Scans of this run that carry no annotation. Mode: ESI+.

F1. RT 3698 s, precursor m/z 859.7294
- 859.7354,100
- 674.6146,51
- 772.6229,18
- 466.3541,8
- 761.7217,8
- 673.6063,6
- 652.6980,5
- 207.9783,5
- 506.3944,4
- 507.3639,4
- 416.2467,3
- 467.4966,3
- 841.4489,3
- 415.3573,2
- 692.6462,2
- 773.5536,2
- 771.7108,2

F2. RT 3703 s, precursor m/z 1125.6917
- 1011.5729,100
- 955.5175,86
- 1067.6321,53
- 899.5283,15
- 843.4131,8
- 1107.9681,4
- 1012.2548,3
- 839.7749,3

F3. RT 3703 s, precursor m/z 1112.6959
- 843.3909,100
- 899.4530,61
- 787.3301,55
- 955.5151,21
- 731.2658,18
- 675.2048,4

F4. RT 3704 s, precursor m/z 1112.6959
- 1011.6375,100
- 1067.7469,83
- 955.5999,41
- 899.5659,7
- 1012.3938,5

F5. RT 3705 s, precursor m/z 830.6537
- 787.7140,100
- 414.3836,13
- 689.7142,12
- 183.9178,7
- 537.3338,5
- 707.6613,5

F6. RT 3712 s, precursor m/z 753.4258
- 709.6630,100
- 734.7877,28
- 392.2243,26
- 694.6819,13
- 589.8159,11
- 414.3156,11
- 655.6254,9
- 695.5349,8
- 735.8325,8
- 361.2516,5
- 551.5363,4
- 411.1084,3
- 339.2831,3
- 417.3615,3
- 703.8284,3

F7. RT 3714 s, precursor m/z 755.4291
- 695.4966,100
- 711.6302,53
- 736.5503,52
- 696.6108,43
- 393.2730,39
- 392.2948,39
- 737.6200,38
- 614.5837,37
- 613.5444,35
- 657.6794,16
- 364.2365,16
- 656.7761,15
- 712.6077,14
- 394.2730,12
- 390.3497,12
- 365.2888,11
- 694.3668,11
- 592.6615,8
- 363.3271,8
- 691.5811,8
- 667.7211,7
- 738.6433,6
- 391.3006,6
- 574.5414,6
- 575.4429,6
- 571.5559,6
- 710.2994,5
- 591.6580,5
- 697.6719,5
- 593.5988,4
- 692.7479,4
- 362.2583,4
- 271.1100,3
- 361.3046,3
- 366.4498,3
- 630.6195,3

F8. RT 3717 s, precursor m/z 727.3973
- 351.3361,100
- 710.4062,96
- 353.3584,69
- 352.3803,52
- 709.5916,22
- 341.9774,18
- 340.0022,14
- 335.4081,14
- 341.0210,10
- 708.5122,4

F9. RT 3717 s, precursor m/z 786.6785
- 624.6807,100
- 184.0342,36
- 645.6155,15
- 768.9202,7
- 503.2591,5
- 727.6913,3

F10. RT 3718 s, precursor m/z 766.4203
- 264.2679,100
- 184.0729,22
- 625.5106,14
- 668.4711,12
- 339.2881,11
- 282.2796,9
- 252.2672,9
- 164.0081,6
- 95.0852,6
- 120.9661,5
- 186.0777,4
- 109.1005,4
- 121.1005,3

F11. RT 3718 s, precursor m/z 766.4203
- 641.7198,100
- 668.6254,74
- 747.7286,71
- 620.0903,59
- 723.6501,48
- 186.0451,34
- 586.5568,31
- 748.5795,31
- 703.8970,27
- 620.8671,27
- 642.7698,26
- 616.9462,24
- 185.0631,22
- 705.8447,20
- 757.1720,18
- 707.5887,16
- 737.1102,13
- 622.8387,12
- 429.3771,12
- 513.2729,12
- 626.7263,10
- 764.7667,10
- 184.0219,9
- 591.4516,9
- 708.7958,9
- 480.4476,8
- 425.4351,8
- 481.4460,8
- 411.3443,8
- 424.2209,7
- 559.7031,6
- 510.6057,6
- 749.6335,6
- 182.9889,6
- 625.7725,5
- 271.2569,5

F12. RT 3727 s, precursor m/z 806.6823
- 626.6876,100
- 264.2442,37
- 644.6793,36
- 628.6703,11
- 278.2426,4
- 614.7103,4

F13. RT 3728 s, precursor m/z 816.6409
- 184.1164,100
- 348.3336,57
- 466.5211,34
- 797.9081,18
- 798.9606,15
- 781.8269,14
- 675.8258,14
- 551.3389,14
- 800.6567,13
- 744.6223,13
- 693.6317,12
- 780.8708,12
- 633.3657,11
- 467.3044,11
- 662.7362,11
- 631.9697,9
- 533.2345,9
- 742.6714,8
- 350.4332,8
- 465.2943,8
- 657.5935,8
- 349.3891,8
- 642.6211,7
- 197.1274,6
- 757.4718,5
- 717.4803,4
- 788.0635,4
- 772.1610,4

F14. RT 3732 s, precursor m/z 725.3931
- 351.3189,100
- 708.3076,52
- 333.3447,25
- 339.9699,22
- 707.1903,7

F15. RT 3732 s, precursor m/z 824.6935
- 765.5750,100
- 184.0723,87
- 146.9815,70
- 262.2525,49
- 641.5941,45
- 263.2553,34
- 619.6108,33
- 280.0760,20
- 134.1771,20
- 295.9121,17
- 406.3454,17
- 712.9365,17
- 489.8598,17
- 526.8768,17
- 121.8815,16
- 311.3443,15
- 219.8528,15
- 253.9282,15
- 147.8775,14

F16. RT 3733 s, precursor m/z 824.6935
- 765.6317,100
- 806.8909,12
- 644.7131,12
- 683.6609,10
- 662.6260,6
- 781.8053,3

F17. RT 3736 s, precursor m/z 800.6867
- 782.7334,100
- 659.6838,36
- 184.0164,15
- 741.6801,7
- 620.7131,6
- 757.6042,4
- 783.5464,3

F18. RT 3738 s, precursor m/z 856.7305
- 813.6337,100
- 797.6583,87
- 184.0051,43
- 769.4404,41
- 838.8356,31
- 822.8535,30
- 671.4482,18
- 673.6691,16
- 821.0195,16
- 715.8235,15
- 770.3901,12
- 758.6945,10
- 694.8225,9
- 829.7256,7
- 468.3419,7
- 733.8981,6
- 686.2865,6
- 693.7778,6
- 509.2621,6
- 600.4929,5
- 636.7926,5
- 839.9550,5
- 488.5492,5
- 780.8661,5
- 500.3706,4
- 649.5840,4
- 393.1993,4
- 711.1051,4
- 423.1761,4
- 771.6342,4
- 794.9604,4
- 441.5325,4
- 853.6615,3
- 247.1427,3
- 837.8533,3

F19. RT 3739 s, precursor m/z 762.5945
- 183.9655,100
- 577.6442,8
- 185.0242,8
- 394.2843,6
- 395.2858,5
- 393.3564,5
- 744.7454,4

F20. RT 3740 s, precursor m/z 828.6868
- 828.6863,100
- 769.6575,10
- 810.7174,9
- 184.1469,6
- 576.5848,4
- 785.7480,3
- 765.9720,2
- 666.8477,2
- 645.5752,2
- 267.9781,2
- 546.6758,1
- 600.5466,1
- 714.0432,1
- 800.6095,1
- 768.5156,1
- 770.8816,1
- 741.4371,1
- 373.1824,1
- 616.7872,1
- 705.0807,1

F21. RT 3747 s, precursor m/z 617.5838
- 307.2600,100
- 599.6987,43
- 265.2550,28
- 305.2930,27
- 327.3929,15
- 264.2270,14
- 333.2936,12
- 309.3716,11
- 486.4453,11
- 287.1973,10
- 310.3526,8
- 543.6102,8
- 581.5671,7
- 600.7050,6
- 279.3103,5
- 371.4283,5
- 542.3425,5
- 411.2775,5
- 615.3881,4
- 233.2867,4
- 273.1149,4
- 520.4390,4
- 171.0420,4
- 289.2985,4
- 275.2207,3
- 291.2231,3
- 561.3564,3

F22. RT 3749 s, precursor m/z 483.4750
- 483.4713,100
- 227.1133,13
- 467.6747,13
- 333.3114,11
- 441.3488,9
- 217.2508,7
- 411.4203,6
- 426.2075,3
- 340.9435,2
- 438.5100,2

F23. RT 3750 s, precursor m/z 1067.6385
- 955.5152,100
- 899.4525,99
- 843.3908,97
- 787.3296,19
- 1011.5865,17
- 902.7064,4
- 251.7607,4
- 932.4988,4
- 667.9750,4
- 416.1075,4
- 141.1564,4
- 308.0349,3
- 1056.4235,3
- 160.1877,3
- 286.0641,3
- 206.9716,3

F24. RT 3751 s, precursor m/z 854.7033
- 184.0729,100
- 854.6906,56
- 164.0082,5
- 713.5739,5
- 232.9926,4
- 698.7451,4
- 161.9187,4
- 163.0883,4
- 227.1167,3
- 281.1732,3
- 169.1039,3

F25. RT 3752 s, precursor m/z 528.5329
- 262.2784,100
- 195.1361,62
- 276.3068,45
- 318.3291,38
- 471.3047,33
- 453.4455,32
- 456.5510,29
- 192.1880,29
- 335.4081,28
- 220.1987,24
- 472.3015,23
- 510.3229,22
- 487.3359,20
- 283.0282,20
- 328.0500,18
- 373.2413,16
- 244.1729,16
- 324.1371,14
- 248.2036,11

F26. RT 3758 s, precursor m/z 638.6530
- 593.5662,100
- 582.2842,34
- 620.7490,15
- 580.3454,13
- 508.5544,12
- 370.7678,11
- 583.4579,10
- 594.4746,5
- 299.0506,4
- 403.2894,4
- 507.2203,4

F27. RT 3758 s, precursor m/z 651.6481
- 342.3334,100
- 634.6002,74
- 341.3869,74
- 594.7628,40
- 367.3795,26
- 635.5209,25
- 159.0607,20
- 169.1324,19
- 209.1737,17
- 167.1168,17
- 199.1802,16
- 368.4478,14
- 284.3033,13
- 171.0990,12
- 143.1226,12
- 325.3161,12
- 145.0453,12
- 166.1312,11
- 156.1152,11
- 259.2063,10
- 197.1483,10
- 622.6768,10
- 211.1261,10
- 158.1296,10
- 596.4485,9
- 241.2116,8
- 237.1105,8
- 181.1273,8
- 440.7870,8
- 270.1678,8
- 184.0976,8
- 201.1817,8
- 210.1887,8
- 643.3930,8
- 224.1950,7
- 268.2947,7

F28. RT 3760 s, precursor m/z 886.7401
- 264.2680,100
- 630.6195,30
- 648.6314,19
- 618.6138,18
- 252.2677,16
- 632.6273,7
- 253.2498,7
- 362.8693,6
- 731.3851,6
- 720.5344,6
- 129.8555,5
- 336.7452,5
- 305.0191,5
- 128.0200,5
- 741.0751,5
- 525.6752,5
- 173.0421,5
- 266.9405,5
- 175.8060,5
- 416.8768,5
- 484.1728,5

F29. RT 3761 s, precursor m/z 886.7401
- 810.7109,100
- 828.5519,13
- 648.7015,13
- 886.7295,6
- 851.8988,5
- 850.7721,4
- 666.6766,4

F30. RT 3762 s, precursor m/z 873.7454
- 184.0730,100
- 185.0766,28
- 186.0775,18
- 124.9994,3

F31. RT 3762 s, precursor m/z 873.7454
- 855.7932,100
- 186.0154,56
- 184.0265,55
- 185.0885,53
- 537.6583,45
- 785.9703,43
- 430.3657,36
- 691.3618,33
- 506.4201,27
- 854.7882,25
- 866.4767,25
- 459.2446,21
- 688.8098,21
- 608.5420,19
- 815.7395,18
- 692.8445,18
- 466.4268,16
- 799.3774,16
- 832.8248,15
- 521.4935,14
- 682.4288,13
- 442.5356,11
- 856.7382,11
- 539.6485,8
- 648.5510,8
- 809.8148,8
- 507.5053,8
- 467.1546,7
- 812.0277,7
- 589.8394,5
- 851.5868,4

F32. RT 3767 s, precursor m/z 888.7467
- 812.5092,100
- 851.8768,37
- 708.7825,32
- 789.9659,27
- 871.8193,25
- 853.7229,22
- 606.4650,22
- 726.5658,22
- 649.7911,20
- 807.2339,16
- 650.6851,16
- 300.1848,15
- 870.0607,15
- 830.7502,13
- 856.6018,12
- 451.3416,12
- 540.5139,11
- 826.1211,11
- 584.4722,10
- 395.4066,10
- 813.9822,10
- 850.6571,8
- 689.6971,8
- 607.4625,6
- 445.4213,6
- 527.5834,6
- 530.3935,6
- 669.9169,5
- 435.3631,3

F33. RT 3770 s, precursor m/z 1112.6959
- 1095.0807,100
- 1011.8629,81
- 1067.7766,49
- 1067.0226,48
- 1096.2335,45
- 1098.2319,40
- 957.4390,40
- 852.8105,39
- 451.2437,38
- 988.7023,32
- 1012.6720,30
- 1014.7728,28
- 485.3395,28
- 733.4674,26
- 444.5397,25
- 558.6313,24
- 864.8114,24
- 971.1798,24
- 530.3362,20
- 702.4731,15
- 565.3444,15
- 496.4599,13
- 713.5469,11
- 1013.8444,10
- 344.1063,9
- 486.2997,6

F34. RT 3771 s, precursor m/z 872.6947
- 184.0435,100
- 506.3964,44
- 466.3751,24
- 185.0060,19
- 429.4457,11
- 186.1329,7
- 837.0371,6
- 854.9120,5
- 800.2491,5
- 770.7894,4
- 692.4800,4
- 589.8033,3
- 454.5243,3
- 854.1831,3
- 814.9578,3

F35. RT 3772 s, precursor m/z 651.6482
- 341.3022,100
- 633.7643,96
- 621.7574,17
- 367.2217,15
- 173.1572,11
- 395.3425,11
- 168.9982,10
- 181.1332,8
- 197.0581,8
- 267.3174,7
- 155.1228,7
- 241.1717,7
- 265.1906,7
- 171.0673,6
- 237.2397,6
- 209.0824,6
- 157.1273,6
- 585.6951,5
- 201.1817,4
- 595.6841,4
- 193.0779,4
- 282.9990,4
- 253.2263,4
- 380.2812,4
- 285.2870,4
- 183.1290,3
- 223.1205,3
- 462.2701,3

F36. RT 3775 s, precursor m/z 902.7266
- 883.8571,100
- 884.8203,86
- 844.0754,77
- 815.4166,74
- 761.6173,60
- 842.6740,38
- 479.7940,32
- 483.2572,28
- 857.2097,27
- 618.6115,24
- 545.2701,24
- 779.6930,22
- 865.8507,20
- 879.1873,19
- 717.4554,19
- 804.4955,17
- 648.8370,17
- 352.2606,16
- 778.6722,16
- 892.3093,15
- 788.5532,13
- 705.4891,11
- 845.5304,9

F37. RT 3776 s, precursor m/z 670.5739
- 268.2619,100
- 652.6237,94
- 250.2515,51
- 613.6307,40
- 164.8583,38
- 162.9747,36
- 198.9637,35
- 420.7754,34
- 112.9431,34

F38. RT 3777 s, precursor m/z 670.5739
- 652.6712,100
- 625.6185,26
- 653.6755,17
- 634.7692,13
- 607.6689,12
- 408.3656,6
- 385.2567,5
- 626.6439,4
- 432.4154,4
- 608.3076,3
- 592.7812,3

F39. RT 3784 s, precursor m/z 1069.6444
- 957.5213,100
- 956.5200,28
- 901.4606,25
- 900.4523,12
- 1013.5873,7
- 845.3959,4

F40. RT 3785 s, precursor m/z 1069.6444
- 1013.6461,100
- 957.5674,12
- 1012.6324,11
- 956.6946,3

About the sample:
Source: Mus musculus
Acquired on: LTQ Orbitrap Velos
Extract: MPLEx chloroform/methanol, lipid phase
Material: brain cortex
Method: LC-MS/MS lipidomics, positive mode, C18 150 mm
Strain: C57BL/6J
Time: 4 days
Treatment: West Nile virus E218A mutant
Dataset: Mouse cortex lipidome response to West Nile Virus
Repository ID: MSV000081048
